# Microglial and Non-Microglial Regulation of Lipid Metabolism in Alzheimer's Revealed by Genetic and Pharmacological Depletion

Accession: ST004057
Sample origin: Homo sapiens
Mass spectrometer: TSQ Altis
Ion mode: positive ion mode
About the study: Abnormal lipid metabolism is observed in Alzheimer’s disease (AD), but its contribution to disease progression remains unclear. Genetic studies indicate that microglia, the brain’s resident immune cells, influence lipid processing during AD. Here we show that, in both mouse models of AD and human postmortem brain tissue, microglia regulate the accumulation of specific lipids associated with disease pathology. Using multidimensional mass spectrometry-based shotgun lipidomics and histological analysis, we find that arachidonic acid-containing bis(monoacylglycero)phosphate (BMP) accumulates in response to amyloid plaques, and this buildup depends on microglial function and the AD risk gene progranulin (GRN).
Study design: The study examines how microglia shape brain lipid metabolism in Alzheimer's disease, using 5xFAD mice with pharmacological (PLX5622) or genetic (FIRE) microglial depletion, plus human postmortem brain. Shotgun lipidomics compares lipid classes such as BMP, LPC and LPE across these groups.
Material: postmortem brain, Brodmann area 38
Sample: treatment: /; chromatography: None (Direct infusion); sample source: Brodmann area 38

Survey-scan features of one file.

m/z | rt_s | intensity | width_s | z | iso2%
517.2 | 55 | 1.3e5 | 2 | - | -
504.3 | 55 | 1.3e5 | 2 | - | -
423.2 | 55 | 1.2e5 | 4 | - | -
419.0 | 55 | 1.2e5 | 3 | - | -
429.3 | 55 | 1.1e5 | 2 | 1 | -
251.1 | 55 | 5.3e5 | 3 | 1 | -
253.1 | 55 | 4.2e5 | 2 | - | -
322.1 | 55 | 2.7e5 | 2 | - | -
327.1 | 55 | 2.6e5 | 3 | - | -
255.1 | 55 | 2.2e5 | 2 | - | -
521.3 | 55 | 2.1e5 | 6 | - | -
535.3 | 55 | 1.7e5 | 3 | - | -
323.1 | 55 | 1.7e5 | 2 | 1 | -
537.2 | 55 | 1.6e5 | 3 | 1 | -
518.0 | 55 | 1.5e5 | 4 | - | -
254.0 | 55 | 1.4e5 | 2 | - | -
532.4 | 55 | 1.4e5 | 4 | - | -
450.0 | 55 | 1.4e5 | 4 | - | -
325.2 | 55 | 1.2e5 | 2 | - | -
213.1 | 56 | 1.2e6 | 3 | 1 | 24
360.2 | 56 | 3.3e5 | 3 | - | -
361.1 | 56 | 3.3e5 | 6 | 1 | -
356.8 | 56 | 2.8e5 | 7 | - | -
400.1 | 56 | 2.7e5 | 3 | 1 | -
359.2 | 56 | 2.4e5 | 3 | - | -
355.1 | 56 | 2.3e5 | 2 | - | -
230.1 | 56 | 1.3e5 | 3 | - | -
217.0 | 57 | 2.1e6 | 3 | 1 | 30
223.1 | 57 | 6.4e5 | 3 | 1 | -
216.0 | 57 | 3.2e5 | 3 | - | -
225.1 | 57 | 2.3e5 | 3 | - | -
548.2 | 57 | 2.1e5 | 3 | - | -
541.2 | 57 | 2.1e5 | 4 | - | -
227.1 | 57 | 1.8e5 | 3 | - | -
437.3 | 57 | 1.7e5 | 3 | 1 | -
544.4 | 57 | 1.4e5 | 3 | 1 | -
550.9 | 57 | 1.2e5 | 5 | - | -
560.3 | 57 | 1.2e5 | 3 | - | -
365.1 | 58 | 9.9e6 | 3 | 1 | 4
221.1 | 58 | 5.5e5 | 3 | 1 | -
